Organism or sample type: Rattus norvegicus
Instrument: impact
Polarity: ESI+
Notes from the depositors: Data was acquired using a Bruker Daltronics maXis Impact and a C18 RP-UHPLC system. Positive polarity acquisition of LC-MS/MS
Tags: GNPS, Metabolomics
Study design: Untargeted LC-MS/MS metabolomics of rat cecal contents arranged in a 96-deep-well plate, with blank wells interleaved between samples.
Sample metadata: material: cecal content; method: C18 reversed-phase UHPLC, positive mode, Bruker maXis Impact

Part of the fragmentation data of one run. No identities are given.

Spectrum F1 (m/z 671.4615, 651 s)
masses: [87.044,99.079,115.074,117.089,157.118,175.130,191.126,233.169,380.236,389.245,405.241,417.259,433.268,438.277,446.271,446.785,447.286,463.279,475.305,504.319,505.328,521.322,533.337,563.370,607.395,621.410,637.402,668.444]
heights: [34,41,48,81,39,73,35,40,39,54,51,50,34,53,43,38,100,68,66,40,68,40,38,57,35,93,47,43]

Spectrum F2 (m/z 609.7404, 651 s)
masses: [107.964,115.073,117.088,157.116,175.129,233.169,310.306,313.188,331.202,351.221,371.237,380.242,389.245,400.256,409.260,438.280,447.282,467.305,467.802,496.322,496.827,505.326,506.330,525.843,563.366,564.380,603.403,609.739]
heights: [2,2,3,2,2,2,2,2,3,3,2,2,5,1,5,2,7,5,2,3,2,6,1,1,6,1,2,100]

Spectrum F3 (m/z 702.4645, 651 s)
masses: [115.073,117.087,151.083,157.118,175.132,177.110,233.171,244.166,313.193,319.169,377.207,389.243,403.247,409.261,432.768,435.252,438.280,447.286,461.283,467.304,467.807,490.307,505.333,548.343,563.369,621.410,679.452,702.464]
heights: [3,8,3,4,4,2,5,2,3,4,3,5,4,5,2,3,4,5,4,4,3,4,3,3,6,3,4,100]

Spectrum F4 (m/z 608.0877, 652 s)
masses: [107.964,117.087,157.102,175.131,186.122,233.170,282.274,313.194,331.203,351.220,371.237,380.239,389.241,409.261,409.765,429.276,438.284,438.788,447.283,467.297,467.802,496.323,505.326,506.329,525.343,563.369,564.370,605.391]
heights: [30,62,25,52,47,29,23,48,29,45,24,36,73,39,39,28,68,36,100,60,21,38,72,22,24,69,38,21]

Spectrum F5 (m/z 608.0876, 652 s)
masses: [107.964,117.090,157.101,157.115,175.129,186.120,310.314,313.193,331.202,371.236,380.241,380.742,389.244,390.243,409.261,409.763,429.283,438.282,438.781,447.286,467.306,496.318,505.331,506.331,524.333,525.336,563.370,564.370]
heights: [19,42,17,17,35,32,19,23,31,21,36,20,100,18,57,22,17,50,22,52,41,24,75,26,18,20,59,27]

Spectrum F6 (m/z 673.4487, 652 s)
masses: [87.043,117.088,133.084,233.170,313.194,380.241,388.237,389.244,405.241,409.256,417.260,419.255,424.268,431.269,446.276,446.780,447.285,463.282,467.300,475.298,504.324,505.327,521.319,533.339,563.369,621.411,637.403,673.447]
heights: [4,8,3,4,3,3,4,8,4,5,6,3,3,4,6,3,11,4,4,7,5,7,3,5,4,5,5,100]

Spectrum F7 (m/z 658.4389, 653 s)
masses: [117.089,157.119,175.129,233.172,366.223,380.241,389.245,395.246,419.262,424.264,433.267,438.286,447.284,448.292,453.292,482.314,496.324,505.322,511.325,525.342,535.341,540.343,593.377,621.402,622.418,651.419,656.423,658.438]
heights: [7,2,4,3,3,2,6,2,4,4,2,3,4,3,4,3,3,5,3,3,3,3,4,5,3,5,2,100]

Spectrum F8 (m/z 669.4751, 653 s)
masses: [81.030,99.078,117.089,133.083,175.129,233.172,313.196,347.197,380.244,388.240,389.244,405.238,409.262,417.254,424.267,438.280,446.277,447.287,448.291,463.282,475.299,504.320,505.333,563.365,579.363,621.407,637.402,667.433]
heights: [40,42,100,43,78,37,46,39,43,35,60,58,43,45,34,39,44,71,35,60,52,59,90,47,42,48,67,49]

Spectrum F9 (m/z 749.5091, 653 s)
masses: [87.042,99.079,117.088,133.084,157.119,175.131,177.108,186.122,233.171,375.230,389.240,395.256,403.221,447.275,461.281,505.321,519.342,563.368,621.403,679.436,707.954,725.494,725.833,737.487,745.833,746.159,746.482,746.822]
heights: [33,60,80,59,53,55,27,26,43,27,34,25,26,32,29,68,25,37,51,37,28,33,35,34,70,100,47,42]

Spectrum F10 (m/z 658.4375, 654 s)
masses: [87.043,99.078,117.088,175.128,313.192,361.210,380.242,389.243,395.249,409.262,419.256,424.269,438.279,447.282,453.286,467.305,477.292,482.313,505.330,511.330,535.337,563.365,569.870,593.378,621.412,622.409,651.418,658.437]
heights: [2,2,5,3,2,3,2,4,4,3,3,2,2,5,3,2,2,4,3,2,3,5,2,3,4,2,3,100]

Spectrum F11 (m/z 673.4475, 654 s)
masses: [115.072,117.089,157.118,175.130,233.170,313.193,359.216,388.234,389.245,405.239,409.263,417.258,431.278,438.280,446.278,447.286,463.281,475.299,475.806,496.324,504.319,505.324,525.343,562.359,563.367,621.409,637.399,673.448]
heights: [3,7,3,5,4,3,4,7,5,5,5,5,3,4,7,8,4,4,4,4,5,6,3,4,8,6,4,100]

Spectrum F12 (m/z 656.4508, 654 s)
masses: [99.080,117.088,157.121,175.129,233.170,361.213,366.728,380.240,389.245,395.248,409.257,419.255,424.267,438.284,447.283,453.287,477.302,496.321,505.323,511.330,535.339,563.365,593.378,594.384,621.413,651.419,653.429,654.091]
heights: [52,100,47,61,32,55,39,32,71,38,52,85,64,51,92,38,61,34,73,42,37,65,53,40,78,62,59,33]
